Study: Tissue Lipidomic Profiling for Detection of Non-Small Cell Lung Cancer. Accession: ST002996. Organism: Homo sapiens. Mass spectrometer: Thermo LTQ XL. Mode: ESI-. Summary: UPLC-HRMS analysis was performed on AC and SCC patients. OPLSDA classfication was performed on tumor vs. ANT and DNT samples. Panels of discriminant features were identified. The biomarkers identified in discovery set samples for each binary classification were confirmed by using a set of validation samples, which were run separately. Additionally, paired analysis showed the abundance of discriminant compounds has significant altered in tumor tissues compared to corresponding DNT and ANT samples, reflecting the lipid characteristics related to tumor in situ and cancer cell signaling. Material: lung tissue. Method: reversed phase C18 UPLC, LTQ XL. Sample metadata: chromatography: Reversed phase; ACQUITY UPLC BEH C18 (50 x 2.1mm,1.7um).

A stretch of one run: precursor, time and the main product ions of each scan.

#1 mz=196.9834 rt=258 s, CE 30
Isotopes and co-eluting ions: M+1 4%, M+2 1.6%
BEGIN PEAKS
(61.9869 3)
(103.9752 5)
(112.9844 3)
(126.9038 3)
(130.9913 35)
(141.9116 2)
(153.8988 1)
(162.8382 3)
(196.9834 100)
END PEAKS

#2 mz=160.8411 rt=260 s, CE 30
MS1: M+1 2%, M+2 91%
BEGIN PEAKS
(160.8409 100)
(160.8684 1)
END PEAKS

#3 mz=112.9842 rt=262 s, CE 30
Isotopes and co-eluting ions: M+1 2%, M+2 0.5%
BEGIN PEAKS
(68.9943 100)
(112.9842 5)
END PEAKS

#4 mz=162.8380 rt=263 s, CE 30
BEGIN PEAKS
(65.0131 1)
(92.9944 1)
(118.9912 8)
(142.9913 1)
(162.8380 100)
END PEAKS

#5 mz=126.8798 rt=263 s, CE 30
BEGIN PEAKS
(126.8798 9)
(126.9037 100)
END PEAKS

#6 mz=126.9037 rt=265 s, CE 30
BEGIN PEAKS
(82.0283 1)
(126.9037 100)
END PEAKS

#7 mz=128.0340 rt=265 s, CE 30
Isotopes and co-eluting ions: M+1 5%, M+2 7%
BEGIN PEAKS
(82.0284 2)
(84.0442 1)
(85.0281 1)
(128.0341 100)
END PEAKS

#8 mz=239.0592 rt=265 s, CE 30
BEGIN PEAKS
(68.9942 8)
(91.0206 6)
(112.9842 37)
(144.8704 63)
(193.0707 4)
(223.0277 100)
(224.0273 10)
END PEAKS

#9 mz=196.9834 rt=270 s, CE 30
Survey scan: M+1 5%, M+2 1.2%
BEGIN PEAKS
(61.9870 3)
(103.9752 6)
(112.9841 3)
(126.9037 3)
(130.9914 36)
(141.9116 2)
(153.8988 2)
(162.8378 3)
(196.9835 100)
END PEAKS

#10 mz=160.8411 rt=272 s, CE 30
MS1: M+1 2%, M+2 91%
BEGIN PEAKS
(160.8410 100)
(160.8684 1)
END PEAKS

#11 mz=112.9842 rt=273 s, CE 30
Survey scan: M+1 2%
BEGIN PEAKS
(68.9943 100)
(112.9842 6)
END PEAKS

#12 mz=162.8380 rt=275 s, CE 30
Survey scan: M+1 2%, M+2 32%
BEGIN PEAKS
(65.0130 1)
(92.9943 1)
(118.9912 9)
(142.9915 1)
(162.8380 100)
END PEAKS

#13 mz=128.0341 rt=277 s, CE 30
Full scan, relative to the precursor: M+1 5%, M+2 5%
BEGIN PEAKS
(82.0283 2)
(84.0440 1)
(85.0279 1)
(128.0340 100)
END PEAKS

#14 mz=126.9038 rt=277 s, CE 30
BEGIN PEAKS
(82.0284 1)
(126.9037 100)
END PEAKS

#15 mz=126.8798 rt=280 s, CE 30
BEGIN PEAKS
(125.8719 1)
(126.8799 10)
(126.9037 100)
END PEAKS

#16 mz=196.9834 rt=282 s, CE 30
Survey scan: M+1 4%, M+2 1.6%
BEGIN PEAKS
(61.9868 3)
(103.9753 7)
(112.9844 4)
(126.9040 3)
(130.9914 35)
(141.9115 2)
(153.8989 2)
(162.8378 2)
(196.9835 100)
END PEAKS

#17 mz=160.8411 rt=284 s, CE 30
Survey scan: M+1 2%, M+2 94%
BEGIN PEAKS
(160.8132 1)
(160.8410 100)
(160.8685 1)
END PEAKS

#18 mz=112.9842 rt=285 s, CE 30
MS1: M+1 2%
BEGIN PEAKS
(68.9943 100)
(112.9842 5)
END PEAKS

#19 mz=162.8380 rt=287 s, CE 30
BEGIN PEAKS
(65.0130 1)
(92.9945 1)
(118.9913 9)
(142.9916 1)
(162.8381 100)
END PEAKS

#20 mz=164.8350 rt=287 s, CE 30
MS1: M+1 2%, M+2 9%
BEGIN PEAKS
(66.0084 1)
(72.0076 1)
(121.0282 1)
(125.8717 1)
(144.9892 1)
(147.0440 1)
(149.0085 1)
(157.8617 2)
(164.8350 100)
END PEAKS

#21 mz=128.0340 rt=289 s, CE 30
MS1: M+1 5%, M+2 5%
BEGIN PEAKS
(82.0284 3)
(84.0440 1)
(85.0281 1)
(128.0341 100)
END PEAKS

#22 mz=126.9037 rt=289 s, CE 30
BEGIN PEAKS
(82.0285 1)
(126.9037 100)
END PEAKS

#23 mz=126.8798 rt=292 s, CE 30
BEGIN PEAKS
(125.8722 1)
(125.8986 1)
(126.8798 11)
(126.9037 100)
END PEAKS

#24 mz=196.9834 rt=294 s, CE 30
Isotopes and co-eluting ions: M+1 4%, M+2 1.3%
BEGIN PEAKS
(61.9869 4)
(103.9752 7)
(112.9842 5)
(126.9037 2)
(130.9913 35)
(141.9113 2)
(153.8989 2)
(162.8380 3)
(196.9834 100)
END PEAKS

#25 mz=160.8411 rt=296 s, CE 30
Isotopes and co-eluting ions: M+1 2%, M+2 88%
BEGIN PEAKS
(160.8410 100)
(160.8686 1)
END PEAKS

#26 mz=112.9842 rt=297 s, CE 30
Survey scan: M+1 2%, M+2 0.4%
BEGIN PEAKS
(68.9943 100)
(112.9842 5)
END PEAKS

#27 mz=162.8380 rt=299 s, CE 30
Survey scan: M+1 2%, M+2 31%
BEGIN PEAKS
(65.0131 1)
(92.9943 1)
(118.9912 10)
(142.9915 2)
(162.8380 100)
END PEAKS

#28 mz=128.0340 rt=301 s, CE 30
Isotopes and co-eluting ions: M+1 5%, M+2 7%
BEGIN PEAKS
(82.0282 3)
(85.0280 1)
(128.0340 100)
END PEAKS

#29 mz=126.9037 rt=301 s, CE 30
BEGIN PEAKS
(82.0284 1)
(126.9037 100)
END PEAKS

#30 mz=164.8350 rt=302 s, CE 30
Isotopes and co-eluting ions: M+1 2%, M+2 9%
BEGIN PEAKS
(66.0083 1)
(120.0444 1)
(121.0280 1)
(125.8722 1)
(144.9897 1)
(147.0437 2)
(149.0082 1)
(157.8620 3)
(164.8350 100)
END PEAKS

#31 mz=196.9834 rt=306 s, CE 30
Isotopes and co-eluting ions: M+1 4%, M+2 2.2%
BEGIN PEAKS
(61.9869 2)
(103.9751 6)
(112.9843 4)
(126.9036 2)
(130.9913 36)
(153.8983 2)
(196.9835 100)
END PEAKS

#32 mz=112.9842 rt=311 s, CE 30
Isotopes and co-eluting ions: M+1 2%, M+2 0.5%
BEGIN PEAKS
(68.9943 100)
(112.9842 5)
END PEAKS

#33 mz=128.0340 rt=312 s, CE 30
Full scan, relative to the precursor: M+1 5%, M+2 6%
BEGIN PEAKS
(82.0284 3)
(84.0443 1)
(85.0281 1)
(128.0340 100)
END PEAKS

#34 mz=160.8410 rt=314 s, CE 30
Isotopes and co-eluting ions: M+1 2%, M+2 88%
BEGIN PEAKS
(57.9742 1)
(73.0280 1)
(160.8410 100)
END PEAKS

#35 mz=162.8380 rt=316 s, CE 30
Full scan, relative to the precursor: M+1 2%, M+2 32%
BEGIN PEAKS
(65.0130 2)
(92.9942 2)
(118.9912 18)
(142.9914 3)
(162.8380 100)
END PEAKS

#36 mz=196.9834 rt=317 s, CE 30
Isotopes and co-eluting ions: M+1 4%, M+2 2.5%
BEGIN PEAKS
(61.9869 2)
(103.9751 5)
(112.9840 3)
(126.9039 3)
(130.9913 35)
(196.9835 100)
END PEAKS

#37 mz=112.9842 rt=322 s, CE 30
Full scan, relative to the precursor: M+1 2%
BEGIN PEAKS
(68.9943 100)
(112.9842 5)
END PEAKS

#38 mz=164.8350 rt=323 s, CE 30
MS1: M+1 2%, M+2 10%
BEGIN PEAKS
(66.0084 2)
(120.0435 1)
(121.0282 2)
(125.8723 1)
(147.0437 2)
(149.0082 2)
(156.1025 1)
(157.8623 2)
(164.8351 100)
END PEAKS

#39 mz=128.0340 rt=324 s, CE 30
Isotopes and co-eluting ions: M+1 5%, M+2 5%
BEGIN PEAKS
(82.0283 3)
(84.0441 1)
(85.0281 1)
(128.0340 100)
END PEAKS

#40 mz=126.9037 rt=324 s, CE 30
BEGIN PEAKS
(82.0283 1)
(126.9037 100)
END PEAKS

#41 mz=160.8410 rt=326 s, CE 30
BEGIN PEAKS
(160.8129 1)
(160.8410 100)
(160.8687 1)
END PEAKS

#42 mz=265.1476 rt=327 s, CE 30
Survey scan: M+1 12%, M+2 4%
BEGIN PEAKS
(68.9943 1)
(96.9586 27)
(112.9840 4)
(237.8947 1)
(244.9842 2)
(265.1478 100)
END PEAKS

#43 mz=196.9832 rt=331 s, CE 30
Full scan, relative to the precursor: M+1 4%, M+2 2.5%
BEGIN PEAKS
(61.9869 6)
(68.9942 2)
(103.9752 14)
(112.9842 8)
(126.9037 2)
(130.9913 35)
(141.9115 3)
(153.8986 3)
(162.8383 2)
(196.9835 100)
END PEAKS

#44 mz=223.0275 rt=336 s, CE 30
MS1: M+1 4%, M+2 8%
BEGIN PEAKS
(92.9943 4)
(116.9943 3)
(158.9865 6)
(177.9357 5)
(182.9869 8)
(195.9462 4)
(202.8874 2)
(202.9931 7)
(204.8822 3)
(223.0279 100)
END PEAKS

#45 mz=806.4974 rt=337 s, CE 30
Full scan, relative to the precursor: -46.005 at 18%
BEGIN PEAKS
(78.9576 17)
(152.9947 52)
(241.0112 9)
(253.2170 10)
(255.2327 100)
(281.2473 6)
(283.2415 5)
(327.2329 9)
(391.2261 14)
(409.2339 8)
END PEAKS

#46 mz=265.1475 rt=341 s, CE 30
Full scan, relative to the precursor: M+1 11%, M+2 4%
BEGIN PEAKS
(96.9587 27)
(112.9841 2)
(265.1477 100)
END PEAKS

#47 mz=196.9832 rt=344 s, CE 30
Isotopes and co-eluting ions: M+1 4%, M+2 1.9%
BEGIN PEAKS
(61.9869 3)
(103.9752 7)
(112.9843 4)
(126.9038 3)
(130.9913 36)
(141.9113 2)
(153.8989 2)
(196.9834 100)
END PEAKS

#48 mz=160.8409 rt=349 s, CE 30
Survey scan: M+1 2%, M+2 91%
BEGIN PEAKS
(160.8410 100)
(160.8685 1)
END PEAKS

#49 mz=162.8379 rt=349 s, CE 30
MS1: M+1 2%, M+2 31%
BEGIN PEAKS
(65.0130 1)
(92.9944 1)
(118.9912 5)
(142.9915 1)
(162.8380 100)
END PEAKS

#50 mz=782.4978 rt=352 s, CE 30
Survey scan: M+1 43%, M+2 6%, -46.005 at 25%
BEGIN PEAKS
(78.9575 18)
(96.9681 5)
(152.9947 58)
(255.2325 100)
(255.2596 4)
(256.2357 7)
(303.2327 21)
(391.2253 15)
(409.2357 9)
END PEAKS

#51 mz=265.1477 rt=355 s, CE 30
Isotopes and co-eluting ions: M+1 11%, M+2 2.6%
BEGIN PEAKS
(68.9944 5)
(96.9586 27)
(112.9841 12)
(142.9714 2)
(178.9917 3)
(216.9886 4)
(244.9835 5)
(265.1478 100)
END PEAKS

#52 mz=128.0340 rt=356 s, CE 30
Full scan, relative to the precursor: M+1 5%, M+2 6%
BEGIN PEAKS
(82.0283 3)
(84.0442 1)
(84.9838 1)
(85.0282 1)
(128.0340 100)
END PEAKS

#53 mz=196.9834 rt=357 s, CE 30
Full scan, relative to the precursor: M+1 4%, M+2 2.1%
BEGIN PEAKS
(103.9752 2)
(112.9839 2)
(126.9037 2)
(130.9913 35)
(196.9834 100)
END PEAKS

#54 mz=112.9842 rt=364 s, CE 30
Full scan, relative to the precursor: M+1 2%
BEGIN PEAKS
(68.9943 100)
(112.9842 5)
END PEAKS

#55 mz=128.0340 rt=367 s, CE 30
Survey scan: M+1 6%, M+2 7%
BEGIN PEAKS
(82.0284 3)
(84.0440 1)
(85.0281 2)
(101.0229 1)
(128.0340 100)
END PEAKS

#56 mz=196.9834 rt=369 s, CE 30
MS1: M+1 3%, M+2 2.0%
BEGIN PEAKS
(103.9751 2)
(126.9035 2)
(130.9913 36)
(162.8380 2)
(196.9834 100)
END PEAKS

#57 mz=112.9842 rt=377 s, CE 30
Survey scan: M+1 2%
BEGIN PEAKS
(68.9943 100)
(112.9842 6)
END PEAKS

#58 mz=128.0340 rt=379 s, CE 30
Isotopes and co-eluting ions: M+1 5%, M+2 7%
BEGIN PEAKS
(82.0284 3)
(84.0441 1)
(85.0280 2)
(128.0340 100)
END PEAKS

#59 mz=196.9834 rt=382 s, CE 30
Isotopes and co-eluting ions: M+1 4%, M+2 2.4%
BEGIN PEAKS
(126.9041 3)
(130.9913 36)
(196.9835 100)
END PEAKS

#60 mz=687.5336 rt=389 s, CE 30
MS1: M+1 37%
BEGIN PEAKS
(78.9576 37)
(168.0421 100)
END PEAKS

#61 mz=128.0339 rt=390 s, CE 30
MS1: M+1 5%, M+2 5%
BEGIN PEAKS
(82.0283 3)
(84.0440 1)
(85.0280 1)
(128.0340 100)
END PEAKS

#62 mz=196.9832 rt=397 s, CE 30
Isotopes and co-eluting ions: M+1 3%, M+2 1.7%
BEGIN PEAKS
(130.9914 37)
(196.9835 100)
END PEAKS

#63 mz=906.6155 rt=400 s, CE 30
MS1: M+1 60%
BEGIN PEAKS
(71.0124 40)
(89.0230 100)
(101.0229 59)
(113.0230 38)
(119.0336 36)
(131.0337 10)
(143.0341 15)
(161.0445 16)
(179.0553 20)
(536.5035 28)
END PEAKS

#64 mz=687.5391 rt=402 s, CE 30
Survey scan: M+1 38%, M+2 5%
BEGIN PEAKS
(78.9576 38)
(168.0421 100)
(687.5435 32)
END PEAKS

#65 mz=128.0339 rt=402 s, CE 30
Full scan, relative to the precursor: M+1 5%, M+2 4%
BEGIN PEAKS
(82.0283 3)
(84.0440 1)
(85.0280 1)
(128.0340 100)
END PEAKS

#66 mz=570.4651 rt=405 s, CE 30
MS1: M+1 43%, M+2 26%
BEGIN PEAKS
(61.9868 100)
(128.0496 47)
(361.7616 54)
(497.1297 66)
(499.5172 56)
(499.5883 62)
(510.9934 59)
(541.4558 51)
END PEAKS

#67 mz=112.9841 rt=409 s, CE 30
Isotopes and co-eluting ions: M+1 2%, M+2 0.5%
BEGIN PEAKS
(68.9943 100)
(112.9842 5)
END PEAKS

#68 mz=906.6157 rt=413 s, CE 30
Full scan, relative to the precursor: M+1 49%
BEGIN PEAKS
(71.0123 45)
(87.0072 8)
(89.0230 100)
(101.0230 61)
(113.0230 39)
(119.0335 40)
(143.0337 14)
(161.0441 17)
(179.0548 27)
(536.5056 25)
END PEAKS

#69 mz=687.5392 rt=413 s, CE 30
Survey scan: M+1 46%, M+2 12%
BEGIN PEAKS
(78.9577 49)
(104.9581 5)
(104.9658 5)
(112.9840 6)
(168.0421 100)
(170.1782 6)
(194.1999 6)
(395.9721 5)
(554.4390 7)
(687.5422 37)
END PEAKS

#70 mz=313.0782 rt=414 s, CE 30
BEGIN PEAKS
(91.0207 100)
(93.0001 7)
(292.9808 5)
END PEAKS

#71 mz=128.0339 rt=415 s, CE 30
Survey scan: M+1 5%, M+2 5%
BEGIN PEAKS
(82.0285 2)
(84.0439 1)
(85.0281 1)
(101.0228 1)
(128.0341 100)
END PEAKS

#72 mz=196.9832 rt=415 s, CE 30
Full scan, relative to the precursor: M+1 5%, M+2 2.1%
BEGIN PEAKS
(126.9036 2)
(130.9914 36)
(196.9835 100)
END PEAKS

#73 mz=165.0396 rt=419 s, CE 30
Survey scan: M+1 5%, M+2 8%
BEGIN PEAKS
(121.0279 6)
(149.0083 100)
(150.0075 11)
(165.0398 45)
END PEAKS

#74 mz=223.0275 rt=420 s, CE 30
BEGIN PEAKS
(57.0443 1)
(76.0250 2)
(92.9944 4)
(116.9943 4)
(158.9863 4)
(182.9871 11)
(202.9930 6)
(223.0277 100)
END PEAKS

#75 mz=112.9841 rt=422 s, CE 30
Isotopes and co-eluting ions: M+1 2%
BEGIN PEAKS
(68.9943 100)
(112.9842 5)
END PEAKS

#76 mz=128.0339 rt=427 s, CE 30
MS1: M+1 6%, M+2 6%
BEGIN PEAKS
(58.9926 1)
(82.0284 3)
(84.0440 1)
(85.0280 1)
(128.0340 100)
END PEAKS

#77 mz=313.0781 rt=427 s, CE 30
BEGIN PEAKS
(91.0206 100)
(92.9999 7)
END PEAKS

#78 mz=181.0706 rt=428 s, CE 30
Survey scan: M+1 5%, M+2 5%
BEGIN PEAKS
(59.0124 23)
(71.0123 36)
(85.0281 13)
(89.0230 64)
(101.0229 59)
(113.0230 8)
(119.0337 14)
(136.9821 8)
(163.0601 27)
(181.0708 100)
END PEAKS

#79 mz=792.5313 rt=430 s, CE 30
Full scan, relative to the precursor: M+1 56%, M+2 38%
BEGIN PEAKS
(168.0417 5)
(255.2327 46)
(279.2328 100)
(280.2362 9)
END PEAKS

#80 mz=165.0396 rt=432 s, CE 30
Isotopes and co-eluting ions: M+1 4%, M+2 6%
BEGIN PEAKS
(116.9943 6)
(121.0281 12)
(147.0441 7)
(149.0084 100)
(150.0088 8)
(165.0399 44)
END PEAKS

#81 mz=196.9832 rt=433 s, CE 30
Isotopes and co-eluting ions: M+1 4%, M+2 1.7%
BEGIN PEAKS
(130.9913 35)
(196.9835 100)
END PEAKS

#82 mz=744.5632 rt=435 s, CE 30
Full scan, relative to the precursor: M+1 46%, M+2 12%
BEGIN PEAKS
(59.0124 46)
(71.0124 45)
(89.0229 100)
(101.0229 56)
(113.0230 35)
(119.0337 50)
(255.2328 39)
(279.2327 75)
(280.2356 20)
(536.5048 48)
END PEAKS

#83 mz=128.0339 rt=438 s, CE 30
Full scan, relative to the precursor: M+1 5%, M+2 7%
BEGIN PEAKS
(58.9924 1)
(82.0283 3)
(84.0440 1)
(85.0280 1)
(128.0340 100)
END PEAKS

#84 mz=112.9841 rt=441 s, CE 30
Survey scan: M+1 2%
BEGIN PEAKS
(68.9943 100)
(112.9842 5)
END PEAKS

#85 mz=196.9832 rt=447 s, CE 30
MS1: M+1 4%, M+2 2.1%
BEGIN PEAKS
(130.9913 34)
(131.9947 1)
(196.9835 100)
END PEAKS

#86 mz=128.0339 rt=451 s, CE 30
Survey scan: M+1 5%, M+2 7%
BEGIN PEAKS
(82.0285 3)
(85.0280 1)
(101.0230 1)
(128.0341 100)
END PEAKS

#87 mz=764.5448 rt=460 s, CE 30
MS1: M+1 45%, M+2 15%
BEGIN PEAKS
(140.0106 6)
(168.0419 6)
(241.2169 100)
(242.2204 7)
(255.2327 83)
(256.2362 7)
(259.2432 5)
(281.2484 38)
(303.2328 53)
(304.2367 5)
END PEAKS

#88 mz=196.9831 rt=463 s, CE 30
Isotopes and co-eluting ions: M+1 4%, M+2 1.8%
BEGIN PEAKS
(130.9913 33)
(196.9834 100)
END PEAKS

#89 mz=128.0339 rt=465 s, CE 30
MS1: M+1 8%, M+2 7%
BEGIN PEAKS
(58.9925 1)
(82.0283 2)
(84.0440 1)
(85.0280 2)
(108.9890 1)
(128.0340 100)
END PEAKS

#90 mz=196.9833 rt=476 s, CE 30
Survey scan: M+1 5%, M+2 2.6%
BEGIN PEAKS
(126.9038 2)
(130.9913 36)
(196.9835 100)
END PEAKS

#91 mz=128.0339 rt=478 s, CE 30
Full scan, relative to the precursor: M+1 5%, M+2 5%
BEGIN PEAKS
(82.0283 3)
(84.0441 1)
(85.0282 2)
(101.0229 1)
(128.0340 100)
END PEAKS

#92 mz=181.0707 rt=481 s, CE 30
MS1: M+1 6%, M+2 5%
BEGIN PEAKS
(59.0124 30)
(68.9941 8)
(71.0124 40)
(73.0280 10)
(85.0280 12)
(89.0230 63)
(101.0230 65)
(119.0336 17)
(163.0600 18)
(181.0707 100)
END PEAKS

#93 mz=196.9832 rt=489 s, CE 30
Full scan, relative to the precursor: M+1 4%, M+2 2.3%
BEGIN PEAKS
(130.9913 36)
(196.9834 100)
END PEAKS

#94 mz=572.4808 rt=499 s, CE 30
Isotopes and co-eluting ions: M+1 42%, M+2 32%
BEGIN PEAKS
(92.1178 88)
(117.0394 97)
(171.8625 100)
(315.8128 98)
END PEAKS

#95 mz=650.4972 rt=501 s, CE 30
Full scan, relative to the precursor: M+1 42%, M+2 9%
BEGIN PEAKS
(68.9943 30)
(112.9842 100)
END PEAKS

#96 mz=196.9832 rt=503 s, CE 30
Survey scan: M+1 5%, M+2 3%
BEGIN PEAKS
(126.9041 2)
(130.9913 35)
(196.9835 100)
END PEAKS

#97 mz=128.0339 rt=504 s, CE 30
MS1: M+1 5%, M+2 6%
BEGIN PEAKS
(82.0284 3)
(84.0442 1)
(85.0281 1)
(128.0340 100)
END PEAKS

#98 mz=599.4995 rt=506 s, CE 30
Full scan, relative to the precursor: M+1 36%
BEGIN PEAKS
(61.9869 100)
END PEAKS

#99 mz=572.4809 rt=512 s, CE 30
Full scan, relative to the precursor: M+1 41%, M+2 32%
BEGIN PEAKS
(125.1397 92)
(186.0596 100)
(220.8595 94)
(363.8896 97)
(537.3782 93)
END PEAKS

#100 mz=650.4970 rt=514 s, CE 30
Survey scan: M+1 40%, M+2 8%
BEGIN PEAKS
(68.9943 30)
(112.9842 100)
END PEAKS
